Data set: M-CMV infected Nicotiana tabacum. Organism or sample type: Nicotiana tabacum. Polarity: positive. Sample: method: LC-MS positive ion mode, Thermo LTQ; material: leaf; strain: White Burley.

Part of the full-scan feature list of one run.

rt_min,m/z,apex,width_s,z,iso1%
5.16,421.4,1.5e4,2,-,-
5.16,607.8,6.6e4,2,1,41
5.16,713.2,3.3e4,2,1,40
5.16,257.2,1.3e4,14,-,-
5.17,340.3,5.1e4,3,-,-
5.17,701.5,4.9e4,2,1,52
5.17,710.3,2.6e4,3,-,-
5.17,553.4,2.2e4,2,-,-
5.17,903.4,1.7e4,3,-,-
5.17,700.7,1.7e4,3,-,-
5.17,696.3,1.5e4,3,-,-
5.17,907.0,1.2e4,4,-,-
5.18,773.8,2.6e4,10,-,-
5.18,802.7,2.1e4,6,-,-
5.18,905.3,2.0e4,7,-,-
5.18,931.7,1.5e4,4,-,-
5.18,103.1,1.2e4,15,-,-
5.18,634.6,1.2e4,2,1,66
5.18,393.4,1.2e4,8,-,-
5.19,243.4,5.5e4,3,-,-
5.19,238.2,4.5e4,2,-,-
5.19,409.5,4.0e4,2,1,36
5.19,229.2,3.4e4,2,-,-
5.19,464.4,3.3e4,5,1,46
5.19,731.4,2.7e4,2,-,-
5.19,269.3,1.8e4,7,-,-
5.19,284.2,1.8e4,3,-,-
5.20,469.5,6.8e4,2,1,25
5.20,464.2,4.5e4,2,1,34
5.20,195.1,4.4e4,5,-,-
5.20,403.3,1.6e4,6,-,-
5.20,793.4,1.5e4,7,-,-
5.20,803.6,1.4e4,10,1,70
5.20,447.9,1.3e4,3,-,-
5.20,310.2,6.8e4,2,-,-
5.20,407.4,5.8e4,3,1,34
5.20,326.2,5.4e4,2,1,29
5.20,311.2,3.0e4,2,-,-
5.20,315.3,2.8e4,2,-,-
5.20,484.3,2.7e4,2,-,-
5.20,228.2,2.0e4,4,-,-
5.20,255.2,1.8e4,4,-,-
5.20,191.1,1.7e4,5,-,-
5.20,194.3,1.5e4,6,-,-
5.20,515.6,1.4e4,3,1,42
5.20,804.0,1.4e4,8,-,-
5.20,511.0,1.1e4,2,-,-
5.21,682.3,5.1e4,3,1,47
5.21,368.7,4.6e4,2,-,-
5.21,321.3,3.1e4,5,-,-
5.21,260.2,2.6e4,4,-,-
5.21,931.0,2.3e4,5,-,-
5.21,265.3,2.1e4,2,-,-
5.21,693.5,1.4e4,6,1,59
5.21,258.2,1.4e4,10,-,-
5.21,510.2,1.3e4,2,-,-
5.22,375.4,4.9e4,4,-,-
5.22,340.2,4.7e4,2,-,-
5.22,350.4,2.4e4,1,-,-
5.22,351.4,2.2e4,2,-,-
5.22,726.5,2.0e4,4,-,-
5.22,349.4,2.0e4,2,-,-
5.22,717.6,1.4e4,6,-,-
5.22,774.8,1.3e4,9,-,-
5.22,782.7,1.2e4,10,-,-
5.23,374.1,5.4e4,3,-,-
5.23,379.3,4.2e4,2,1,26
5.23,727.2,4.0e4,2,1,42
5.23,105.1,3.5e4,18,-,-
5.23,457.2,2.2e4,3,-,-
5.23,862.7,1.6e4,6,-,-
5.23,902.0,1.6e4,4,-,-
5.23,794.8,1.4e4,3,-,-
5.23,386.4,1.3e4,3,-,-
5.23,535.7,1.3e4,6,-,-
5.23,649.6,3.5e4,2,-,-
5.23,623.6,2.7e4,2,-,-
5.23,373.7,2.5e4,3,-,-
5.23,621.6,1.9e4,6,1,61
5.23,300.3,1.8e4,7,-,-
5.23,364.3,1.8e4,2,-,-
5.23,721.7,1.3e4,8,-,-
5.23,485.7,1.3e4,2,-,-
5.23,600.8,1.3e4,6,-,-
5.23,382.3,1.2e4,2,-,-
5.23,685.3,1.2e4,5,-,-
5.23,458.2,1.1e4,3,-,-
5.24,667.9,6.6e4,4,-,-
5.24,880.3,6.2e4,8,1,85
5.24,904.2,5.0e4,2,-,-
5.24,397.3,4.6e4,3,1,25
5.24,879.6,4.4e4,5,-,-
5.24,383.3,4.1e4,2,-,-
5.24,355.3,3.8e4,2,-,-
5.24,989.3,3.6e4,3,-,-
5.24,344.4,3.5e4,4,-,-
5.24,667.0,3.0e4,2,-,-
5.24,363.4,2.7e4,2,-,-
5.24,905.5,2.3e4,6,-,-
5.24,987.3,1.7e4,2,-,-
5.24,455.5,1.5e4,2,-,-
5.24,429.6,1.5e4,8,-,-
5.24,405.5,1.2e4,3,-,-
5.24,891.4,1.2e4,7,-,-
5.24,735.1,1.2e4,3,-,-
5.24,665.9,1.2e4,3,-,-
5.24,420.4,1.1e4,4,-,-
5.25,335.4,6.3e4,2,-,-
5.25,738.5,4.8e4,6,-,-
5.25,650.4,3.4e4,2,-,-
5.25,993.3,3.0e4,4,-,-
5.25,878.7,1.7e4,4,-,-
5.25,609.7,1.6e4,4,-,-
5.25,720.7,1.4e4,9,-,-
5.25,825.6,1.3e4,7,-,-
5.25,396.2,1.3e4,3,-,-
5.25,618.6,1.2e4,3,-,-
5.25,974.7,1.2e4,8,-,-
5.25,419.3,1.2e4,2,-,-
5.25,809.6,1.1e4,4,-,-
5.25,310.3,3.9e4,2,-,-
5.26,294.1,6.5e4,2,-,-
5.26,729.5,5.4e4,3,1,32
5.26,854.0,2.7e4,11,-,-
5.26,724.3,2.3e4,4,-,-
5.26,975.6,1.7e4,13,-,-
5.26,179.3,1.6e4,2,-,-
5.26,242.3,1.3e4,9,-,-
5.27,356.2,6.7e4,2,-,-
5.27,478.2,5.5e4,2,1,24
5.27,338.4,5.0e4,5,-,-
5.27,696.3,4.3e4,2,1,49
5.27,306.2,4.2e4,2,-,-
5.27,672.6,3.1e4,3,1,52
5.27,307.3,2.9e4,4,-,-
5.27,374.4,2.8e4,2,-,-
5.27,483.4,2.7e4,2,-,-
5.27,698.3,2.5e4,3,-,-
5.27,769.4,2.1e4,4,1,62
5.27,193.1,1.9e4,9,-,-
5.27,678.7,1.7e4,4,-,-
5.27,677.6,1.6e4,2,-,-
5.27,358.3,1.4e4,3,-,-
5.27,799.7,1.4e4,3,-,-
5.27,914.6,1.4e4,2,1,77
5.27,629.4,1.2e4,4,-,-
5.27,339.5,6.0e4,2,-,-
5.27,286.6,3.7e4,3,-,-
5.27,262.2,2.5e4,5,-,-
5.27,739.5,2.4e4,9,-,-
5.27,283.4,1.5e4,10,-,-
5.27,792.5,1.4e4,27,-,-
5.27,551.4,1.4e4,3,-,-
5.27,925.7,1.3e4,6,1,69
5.27,298.4,1.2e4,2,-,-
5.27,919.7,1.2e4,6,-,-
5.28,681.8,2.8e4,2,-,-
5.29,267.3,1.9e4,8,-,-
5.29,256.2,1.4e4,4,-,-
5.29,343.2,6.6e4,4,-,-
5.29,389.4,3.5e4,2,-,-
5.29,961.4,1.5e4,4,-,-
5.29,952.4,1.3e4,6,-,-
5.30,855.6,1.3e4,5,-,-
5.30,754.6,1.2e4,4,-,-
5.31,216.1,3.6e4,2,-,-
5.31,626.0,2.7e4,5,-,-
5.31,926.6,1.9e4,2,-,-
5.31,950.8,1.8e4,4,-,-
5.31,643.7,1.5e4,10,-,-
5.31,284.3,1.5e4,4,-,-
5.31,372.3,1.4e4,9,-,-
5.31,627.6,1.4e4,8,-,-
5.31,285.3,1.3e4,11,-,-
5.31,864.2,1.3e4,2,-,-
5.31,261.3,1.2e4,13,-,-
5.31,827.8,1.2e4,3,-,-
5.31,312.2,6.0e4,3,-,-
5.31,743.6,3.3e4,1,-,-
5.31,327.3,3.1e4,6,-,-
5.31,737.9,1.7e4,2,-,-
5.31,598.8,1.7e4,11,-,-
5.31,645.7,1.3e4,10,-,-
5.32,277.4,4.9e4,3,-,-
5.32,595.0,2.5e4,3,1,60
5.32,612.6,1.7e4,5,-,-
5.32,929.8,1.5e4,8,-,-
5.32,380.2,1.5e4,5,-,-
5.32,593.1,1.5e4,4,-,-
5.32,602.3,1.5e4,3,-,-
5.32,638.8,1.2e4,3,-,-
5.33,338.1,4.6e4,2,-,-
5.33,570.7,2.8e4,3,-,-
5.33,592.8,2.4e4,3,-,-
5.33,352.1,2.2e4,2,-,-
5.33,607.6,1.9e4,3,1,44
5.33,983.2,1.9e4,3,-,-
5.33,587.3,1.7e4,2,-,-
5.33,687.3,1.5e4,3,-,-
5.33,617.0,1.4e4,6,-,-
